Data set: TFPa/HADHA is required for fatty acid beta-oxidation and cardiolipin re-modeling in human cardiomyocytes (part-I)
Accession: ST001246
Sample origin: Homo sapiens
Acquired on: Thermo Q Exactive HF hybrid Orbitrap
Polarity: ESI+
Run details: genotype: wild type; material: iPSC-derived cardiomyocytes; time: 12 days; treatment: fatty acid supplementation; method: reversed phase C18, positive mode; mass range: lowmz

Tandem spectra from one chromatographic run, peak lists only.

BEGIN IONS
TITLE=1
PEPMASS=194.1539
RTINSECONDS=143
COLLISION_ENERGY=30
98.0602 2
135.0440 6
194.1538 100
END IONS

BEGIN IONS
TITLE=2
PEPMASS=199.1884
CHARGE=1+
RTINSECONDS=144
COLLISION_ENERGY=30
74.0965 2
80.9478 2
82.9447 1
199.1886 100
END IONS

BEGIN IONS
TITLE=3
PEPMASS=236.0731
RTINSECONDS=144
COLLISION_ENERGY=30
95.0489 4
104.0706 100
133.1041 17
141.0006 9
171.1201 24
218.7692 8
219.0478 41
END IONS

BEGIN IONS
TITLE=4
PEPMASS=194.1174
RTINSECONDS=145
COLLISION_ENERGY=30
84.0443 5
98.0603 8
135.0440 33
194.1198 100
END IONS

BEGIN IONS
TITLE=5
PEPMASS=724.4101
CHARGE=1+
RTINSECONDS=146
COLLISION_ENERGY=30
71.0857 1
88.0760 3
88.1121 100
END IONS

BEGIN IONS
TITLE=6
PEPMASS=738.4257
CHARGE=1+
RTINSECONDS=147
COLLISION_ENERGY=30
85.1011 4
102.1277 100
END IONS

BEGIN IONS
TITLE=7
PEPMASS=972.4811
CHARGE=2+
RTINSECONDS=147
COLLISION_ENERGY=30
70.8081 3
70.8131 2
83.0492 1
147.1171 2
239.0463 1
337.0233 9
338.0273 1
393.0857 11
394.0905 1
469.1165 5
525.1796 24
526.1824 6
581.2421 69
582.2455 20
583.2498 2
637.3046 100
638.3082 34
639.3118 2
END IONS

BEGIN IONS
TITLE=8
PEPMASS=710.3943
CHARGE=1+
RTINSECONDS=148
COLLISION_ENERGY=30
74.0964 100
637.3040 2
END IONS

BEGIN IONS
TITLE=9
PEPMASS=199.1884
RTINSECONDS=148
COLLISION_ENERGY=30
74.0964 2
100.0753 1
199.1886 100
END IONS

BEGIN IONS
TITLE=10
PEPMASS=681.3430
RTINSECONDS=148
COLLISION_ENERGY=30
103.9189 67
218.9773 73
218.9989 100
405.4516 78
END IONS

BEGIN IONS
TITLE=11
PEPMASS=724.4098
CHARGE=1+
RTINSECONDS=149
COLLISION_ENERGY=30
71.0857 1
88.0759 2
88.1121 100
END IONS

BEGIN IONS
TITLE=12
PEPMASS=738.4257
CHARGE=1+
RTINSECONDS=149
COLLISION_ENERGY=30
85.1012 5
102.1278 100
218.9854 1
END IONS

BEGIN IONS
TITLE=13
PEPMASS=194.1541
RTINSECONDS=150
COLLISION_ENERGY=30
98.0602 1
135.0440 6
194.1539 100
END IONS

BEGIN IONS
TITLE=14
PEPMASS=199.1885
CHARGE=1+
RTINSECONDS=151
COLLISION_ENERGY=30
74.0965 3
80.9478 2
82.9447 1
100.0756 1
199.1886 100
END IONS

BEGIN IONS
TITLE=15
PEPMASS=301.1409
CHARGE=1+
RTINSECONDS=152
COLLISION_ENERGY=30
301.1416 100
END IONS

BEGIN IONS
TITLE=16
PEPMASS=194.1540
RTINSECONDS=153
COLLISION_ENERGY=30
98.0601 1
104.0702 1
135.0439 6
194.1539 100
END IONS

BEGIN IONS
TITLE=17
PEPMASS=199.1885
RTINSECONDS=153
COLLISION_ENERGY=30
74.0966 2
80.9480 2
100.0757 1
199.1887 100
END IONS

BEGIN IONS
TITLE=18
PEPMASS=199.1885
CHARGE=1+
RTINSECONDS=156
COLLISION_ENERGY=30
74.0963 2
80.9478 2
82.9448 1
100.0755 1
199.1887 100
END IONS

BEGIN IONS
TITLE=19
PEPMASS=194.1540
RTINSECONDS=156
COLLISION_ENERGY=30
98.0599 1
135.0440 6
194.1539 100
END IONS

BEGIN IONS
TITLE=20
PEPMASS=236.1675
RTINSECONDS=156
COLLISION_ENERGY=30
100.9860 3
104.0706 100
133.1043 15
135.0837 5
141.0002 5
171.1200 11
218.9932 5
219.0471 41
236.1675 49
END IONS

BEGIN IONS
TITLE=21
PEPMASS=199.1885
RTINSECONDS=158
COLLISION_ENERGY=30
74.0964 3
80.9478 3
82.9448 2
100.0758 1
199.1887 100
END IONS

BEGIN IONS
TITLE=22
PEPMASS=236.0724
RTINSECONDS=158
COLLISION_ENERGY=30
104.0706 100
133.1036 6
135.0837 5
140.9998 6
171.1198 14
217.2425 12
219.0471 34
236.0718 5
END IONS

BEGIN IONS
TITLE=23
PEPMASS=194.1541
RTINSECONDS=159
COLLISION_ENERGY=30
84.0444 1
98.0601 2
135.0441 6
194.1539 100
END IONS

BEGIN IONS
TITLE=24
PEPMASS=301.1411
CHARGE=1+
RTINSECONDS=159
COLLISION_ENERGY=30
301.1415 100
301.1843 1
END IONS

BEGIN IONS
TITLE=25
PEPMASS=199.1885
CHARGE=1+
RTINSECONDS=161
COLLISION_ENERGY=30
74.0965 3
80.9480 2
82.9449 1
100.0758 1
199.1887 100
END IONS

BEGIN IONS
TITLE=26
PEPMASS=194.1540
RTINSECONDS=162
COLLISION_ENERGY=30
98.0600 2
104.0707 1
135.0440 6
194.1539 100
END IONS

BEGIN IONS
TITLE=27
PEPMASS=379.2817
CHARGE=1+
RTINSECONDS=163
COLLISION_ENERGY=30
80.9477 2
219.0030 2
250.0855 2
316.0671 3
379.2821 100
END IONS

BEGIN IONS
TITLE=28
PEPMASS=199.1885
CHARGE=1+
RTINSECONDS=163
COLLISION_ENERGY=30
74.0965 2
80.9479 2
82.9448 1
100.0757 1
199.1887 100
END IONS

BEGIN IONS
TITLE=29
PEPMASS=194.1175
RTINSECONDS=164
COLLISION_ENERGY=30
98.0602 9
135.0440 35
194.1197 100
END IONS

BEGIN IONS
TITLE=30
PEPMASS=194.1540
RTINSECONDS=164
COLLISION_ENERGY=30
98.0600 1
104.0706 1
135.0439 6
194.1539 100
END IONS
